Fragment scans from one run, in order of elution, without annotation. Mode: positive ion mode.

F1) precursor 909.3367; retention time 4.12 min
VERY STRONG (>50%): 466.1578
STRONG (15-50%): 467.1586
MEDIUM (4-15%): 468.1567
WEAK (<4%): 469.1498 444.1844 461.2902

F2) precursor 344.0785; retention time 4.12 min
VERY STRONG (>50%): 221.0405 235.0547
STRONG (15-50%): 236.0631 202.0783 234.0444 222.0413
MEDIUM (4-15%): 213.0344 223.0351 253.0701 268.0512 238.0821 166.2045 157.9671 160.9176 203.0852 200.9627 254.0699 188.0401 266.8746 104.8645 97.0661 189.0677 115.0534 253.0191 117.0603 132.9182 158.0221 225.0762 110.9279 101.9473 109.1012 217.8227 220.1023 235.9850 123.1170 233.8435

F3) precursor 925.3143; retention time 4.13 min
VERY STRONG (>50%): 922.0115
STRONG (15-50%): 444.1714 923.0147 677.9718 565.9545 480.1388 445.1815 482.1378 447.1772
MEDIUM (4-15%): 790.0026 446.1819 341.9536 448.1669 111.9764 678.0204 791.0015 922.2033 584.1103 167.9334 646.1729 453.9456 675.5515 454.9171 344.0796 348.0606 481.1774 577.7826 690.5588 321.9169 442.0068 678.9680 215.9613 433.9411 483.1425 789.9507 291.9476

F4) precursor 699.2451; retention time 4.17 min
VERY STRONG (>50%): 322.0458 320.0285
STRONG (15-50%): 321.0345 324.0404 251.9689 292.0176 323.0469 338.0411 381.0797 290.0199 383.0858 308.0260 141.9928 210.0562 276.0039 263.9931 178.0349 82.9103 233.1679
MEDIUM (4-15%): 169.0156 149.0052 304.9996 311.2991 252.9807 262.9811 283.9998 334.8536 334.0528 311.0219 71.0443 125.9822 129.0524 282.0242 144.9146 260.0511 306.0030

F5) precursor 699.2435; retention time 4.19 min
VERY STRONG (>50%): 322.0454 324.0371 321.0406
STRONG (15-50%): 320.0285 381.0836 308.0388 324.0421 323.0460 263.9858 212.0468 318.8994 268.0010 348.0351 464.2191 391.9247 232.9618 226.0927 281.1063 133.0147 185.1283 261.9714 290.0260 253.9604 338.0475 209.0445 251.9690 276.0087 302.0250 157.9997 210.0530 286.0030 263.9685 327.0296 308.8638 208.0356 318.0114

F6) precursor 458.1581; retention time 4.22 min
VERY STRONG (>50%): 235.0579 344.0732 213.0346 251.0600 224.0549 304.0543 345.0834 361.2320 374.0930
STRONG (15-50%): 197.0328 188.8981 202.0760 252.8640 292.9007 187.9827 222.0469 264.0759 295.1122 346.0624 124.0618 161.9748 246.0549 176.1301 125.1084 159.1149 221.0384 234.0444 96.9446 210.0557 289.1385 153.0985 300.8948 299.0196 323.2074 399.2283 430.1492

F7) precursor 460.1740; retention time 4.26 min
VERY STRONG (>50%): 222.0467 113.1058
STRONG (15-50%): 221.0398 236.0634 237.0746 98.0823 252.0479 173.1996 223.0506 189.0375 71.0897 196.0384 266.0330 391.0067 224.0709 301.9693 330.3998 262.0033 267.0956 326.3673 114.1064 235.0557 343.0646 234.0428 191.0762 124.0928 228.0240 97.0778 173.0896 213.0357 111.0054 185.2392 252.1364 304.0416 316.0583 324.3389

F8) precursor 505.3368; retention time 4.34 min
VERY STRONG (>50%): 505.3334
STRONG (15-50%): 499.7870 271.1149 417.7599 350.1880 502.0634 406.0454 381.2058 177.1272 211.8595 180.9891 416.1788
MEDIUM (4-15%): 408.9665 341.3132 359.1314 441.2118 217.0741 266.1790 421.1433 279.1837 250.8517 411.1591 338.8210 448.2972 442.1697 433.9267 433.9879 430.7638
WEAK (<4%): 434.0625

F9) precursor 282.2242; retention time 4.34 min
VERY STRONG (>50%): 199.0709 164.1426 131.0431 184.1282 208.0941 129.0683 91.0594 229.1313 171.0974 136.9129 149.9438 157.0976 257.0717 133.0306 181.0516
STRONG (15-50%): 269.1129 131.0864 163.9846 264.1792 250.1114 107.0711
MEDIUM (4-15%): 278.9876

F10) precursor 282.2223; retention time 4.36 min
VERY STRONG (>50%): 282.2189
STRONG (15-50%): 91.0541 164.1423 129.0389 209.0155 131.0827
MEDIUM (4-15%): 175.0802 211.0607 149.0506 235.9665 126.0471 170.0497 199.1608 93.0651 180.0793 185.1119 123.0815 199.0770 223.1393 128.0640 155.1032 215.0583 268.1669 151.0523 166.0838 177.0742 183.1131 243.0921 145.1006 168.0829 175.1487 181.0132 201.0444 226.0895 172.1142 179.0450

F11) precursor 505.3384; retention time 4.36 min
VERY STRONG (>50%): 503.8088 370.9810 283.1755 465.0594 238.1116 341.0963 415.0833 414.8400 364.1619 397.1541 398.1827 493.2674 380.1612 400.1711 491.1037 222.0228 289.0750 415.1815 503.3130 486.5359 203.0928 290.1613 297.0298 387.0965 273.0980 416.3047 461.4181 479.1620 445.5201 304.7982 332.1169 344.0533 437.2157 274.3065
STRONG (15-50%): 465.1624 484.3038

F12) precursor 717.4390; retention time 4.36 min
VERY STRONG (>50%): 359.2197
STRONG (15-50%): 341.2037 360.2264 323.1966 205.1212
MEDIUM (4-15%): 342.2108 147.0789 283.1671 159.1115 361.2253 119.0824 281.1931 206.1276 243.1648 197.1368 304.7704 456.0595 357.0938 175.1103 187.1038 239.1416 164.9418 173.1063 148.8247 141.0686 235.1179 209.0932 213.1226 163.0759 331.9174 107.0829 163.1086 179.1035 236.1562 161.1272 171.1130

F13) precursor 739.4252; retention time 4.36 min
VERY STRONG (>50%): 381.2004
STRONG (15-50%): 363.1858 382.2055 383.2057
MEDIUM (4-15%): 399.2101 256.9058 310.1801 573.1693 270.9740 587.2939 673.2972 381.3885 399.2454 402.1803 296.2174 433.1839 277.7854 400.2085 147.1154 347.2702 142.0798 613.2305 716.2441 213.7643 381.1320 415.1758 415.2130 319.0412 412.8478 726.3740 453.0381 516.1559 192.9434 341.1949 353.9226 360.2413

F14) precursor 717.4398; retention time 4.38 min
VERY STRONG (>50%): 359.2207
STRONG (15-50%): 360.2253 341.2093
MEDIUM (4-15%): 342.2093 205.1229 323.1994 305.1928 169.1004 175.1155 133.0976 163.1097 241.1568 145.1011 161.0918 121.1023 283.1826 223.1293
WEAK (<4%): 107.0809 109.0672 283.1701 173.0976 283.1630 238.1455 225.1584 225.1269 159.0772 277.1604 185.1309 227.1418 259.1643 265.1612 361.2245 315.1956 189.1262 137.0924 168.1010

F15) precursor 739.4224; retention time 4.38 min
VERY STRONG (>50%): 381.2033
STRONG (15-50%): 363.1913 382.2056
MEDIUM (4-15%): 359.2202 399.2095 383.2179 341.2104 379.1584 357.1203 364.1891 160.0225 173.0923 323.1977 703.3799 361.2319 134.9706 359.2675 265.2805 360.2180 104.8645 121.0606 294.1282 376.2094 360.7554 381.1324 552.2734 737.3822 202.1268 387.4688 56.9623 176.8440 325.1927 386.3491 726.2833
WEAK (<4%): 533.1379 674.1810

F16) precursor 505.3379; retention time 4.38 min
VERY STRONG (>50%): 505.3316
MEDIUM (4-15%): 202.9653 379.1647 390.9636 221.0334 236.1624 331.2724 284.1411 416.1782 503.3266 415.1734 265.1508 439.1542 382.1938 475.7959 489.1343 76.0797 402.4520 363.1901 399.1526 241.0385 324.1133 380.1536 305.1043 415.2376 459.0443 142.8639 314.1188 355.1970 364.1772 409.1156 286.0971 392.9733 433.6689 341.1957 357.1428

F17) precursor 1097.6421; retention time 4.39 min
VERY STRONG (>50%): 381.2030 382.2033
STRONG (15-50%): 363.1898 359.2209
MEDIUM (4-15%): 676.3016 755.1002 799.2755 400.2209 399.2173 756.4353 218.9551 383.1656 129.0458 415.1686 752.5699 224.2319 121.9668 128.9508 401.1769 233.1044 897.2682 1068.2673 238.1793 380.1691 494.1787 526.0703 651.1254 876.2865 287.1788 364.1886 488.1663 703.2269 381.3304 743.3813 853.8015 955.3311

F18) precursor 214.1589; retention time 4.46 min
VERY STRONG (>50%): 171.1016 170.0929 185.1169 156.0827
STRONG (15-50%): 138.9184 82.0373 156.1907 173.1052 93.0300 184.1154 128.0662 198.0443 90.9017 130.0696 100.9355 199.1382 156.0539 142.0750 157.9794 129.0705 139.0334 124.1414
MEDIUM (4-15%): 135.0560 170.2054

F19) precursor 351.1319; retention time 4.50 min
VERY STRONG (>50%): 183.0580
STRONG (15-50%): 151.0836 201.0496 149.0671 116.0153 137.0692 152.0927 168.0700 135.0900 184.0625 153.0452
MEDIUM (4-15%): 140.0438 169.0753 107.0587 150.0766 143.0253 138.0715 149.0457 150.0412 165.0567 289.8663 136.0995 139.0862 194.9502 144.0295 200.0409 100.0186 114.0328 109.0377 137.1016 118.0097 148.0632 197.0568 108.0785 151.9391 166.8053

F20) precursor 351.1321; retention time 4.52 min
VERY STRONG (>50%): 183.0560 152.0915
STRONG (15-50%): 184.0585 201.0558 140.0421 138.0753 137.0678 142.0324
MEDIUM (4-15%): 150.0804 116.0161 151.0880 156.8857 203.0532 185.0579 273.1150 143.0304 156.0466 184.0870 185.9089 183.0838 239.0555 147.0527 153.0497 222.1207 158.9266 176.0138 166.0300 169.0753 100.0238 135.0816 138.0378 331.1817 117.0237 283.0750 136.1014 135.0585

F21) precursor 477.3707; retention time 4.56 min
VERY STRONG (>50%): 250.1777
STRONG (15-50%): 475.3142
MEDIUM (4-15%): 209.9173 321.3850 171.9682 255.1257 298.8647 236.0737 300.8983 162.9769 211.0923 237.1790 192.9491 212.9533 232.2816 320.2442 180.1440 210.0817 405.0557 314.8813 340.0460 272.2240 252.1966 345.0855 403.2790 251.1797
WEAK (<4%): 248.1261 295.8991 251.1230

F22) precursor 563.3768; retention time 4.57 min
VERY STRONG (>50%): 563.3787
STRONG (15-50%): 132.0773
MEDIUM (4-15%): 140.0939 181.0506 349.9496 453.3727 250.1837 241.8455 337.1084 337.0208 286.9020 227.0121 347.8710 375.2446 179.0103 408.9060 423.8639 523.0930 276.9136 340.8647 429.2779 443.8957 190.9221 314.9340 428.1239 532.6505 561.1488 385.9733 313.0400 522.3922 345.9399 443.9376 487.3132 405.9371

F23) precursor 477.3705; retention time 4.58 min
VERY STRONG (>50%): 250.1720
STRONG (15-50%): 251.1825 372.9041 204.9322 475.3292 415.2170 249.1491 107.9668 310.0644 365.1386 382.3997 431.0901 166.0761
MEDIUM (4-15%): 193.9954 199.0765 234.1569 268.8974 475.3627 250.9872 360.8194 465.7721 264.8946 475.2617 301.0706 371.9092 295.1153 260.0031 251.9341 85.9111 407.9728

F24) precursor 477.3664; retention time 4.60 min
VERY STRONG (>50%): 250.1753
STRONG (15-50%): 251.1771
MEDIUM (4-15%): 120.9076 331.4107 449.4326 435.5161 463.7780 101.9582 331.2006 229.0204 419.1696 133.0676 304.7990 176.1145 252.1749 272.9112 359.0757 70.9070 250.9311 311.0262 185.1177 209.0793 240.0325 317.8556 385.0598 443.2428 239.0991 402.0815 279.0314 237.7898 399.3004 202.8693
WEAK (<4%): 419.1982 332.8725 162.0054

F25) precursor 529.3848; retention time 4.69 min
VERY STRONG (>50%): 281.0517 322.0737 321.0605 306.0643 329.1310 250.1795 258.9003 295.9296 302.3429 129.9834
STRONG (15-50%): 363.0232 452.8855 222.0790 319.9198 483.3843 121.0671 125.0947 140.1436 266.0816 321.0863 335.8926 529.3835 123.0727 159.1198 240.2201 265.1473 339.0187 341.2249 271.8462 342.2618 439.9667 177.0371 226.1762 143.0399 254.9792 237.1328

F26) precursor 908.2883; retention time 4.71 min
VERY STRONG (>50%): 321.0743
STRONG (15-50%): 322.0740 363.0835
MEDIUM (4-15%): 484.1544 262.9612 283.9063 235.0443 322.0412 306.0485 485.1675 129.0526 289.9344 305.8036 397.0956 476.7604 335.0909 170.0888 227.0214 303.0566 339.0704 770.5974 320.8786 338.0633 162.0280 298.1975 345.0634 505.7768 712.0799 528.2137 540.3224 751.6259 364.0887 441.9985 111.1229 323.9163 323.9629

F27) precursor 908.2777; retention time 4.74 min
VERY STRONG (>50%): 321.0752 363.0880
STRONG (15-50%): 322.0816 362.6710 512.2090 725.1146 510.1731 621.1179 700.2060 381.0469 318.3593 170.9491 286.3127 749.7718 265.1120 323.0878 379.0486 529.7977 712.9194 598.1002 552.8678 571.2563 779.4410
MEDIUM (4-15%): 484.1467 612.2605 764.5812 365.0934 75.9877 646.2944 741.6732 880.5992 332.0736 362.9971 512.8876 293.2346 332.1063

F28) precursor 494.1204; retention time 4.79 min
VERY STRONG (>50%): 494.1176
STRONG (15-50%): 164.0549 278.8346 317.0178 388.7389 75.8870 390.8452 349.8639 398.0674 269.1389 237.1450 285.1717 332.7518 386.0905
MEDIUM (4-15%): 289.9307 389.1078 467.3628 331.8012 350.1990 340.8793 165.0619 381.1862 446.7013 490.1160 350.8437 346.9141

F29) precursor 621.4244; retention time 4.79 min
VERY STRONG (>50%): 621.4169
STRONG (15-50%): 372.3814 173.1000 499.8225 277.9180 313.2090 345.0852 480.9323 232.0903 373.9771 382.8746 437.2321 445.4821 390.9435 193.0456 359.2332 403.1067 575.0771 321.0886 427.7697 341.2505
MEDIUM (4-15%): 101.0536 166.0427 602.2539 591.1927 416.8571 531.4613 370.8390 272.9499 441.4500 553.3304 615.1392 616.6705 613.3141 459.3723

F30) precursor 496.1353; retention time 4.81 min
VERY STRONG (>50%): 496.1308 494.1144 164.0482 196.0383
STRONG (15-50%): 156.1161 135.0630 136.0618 386.1022 176.1272 272.8808 494.2888 392.8190 188.0453 318.8739 431.2512 280.9357 172.8696 194.0230 209.0384 179.9649 176.0612 251.1543 341.2321 449.6761 179.1141 205.8592 232.9158 283.1552 368.8714 369.8928 121.1021 292.1888 385.1134 301.1362 312.9167 382.7383

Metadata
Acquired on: maXis
Dose: 10 µM
Extract: methanol
Run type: standard
Project: NIH Pharmacologically Active Library
Accession: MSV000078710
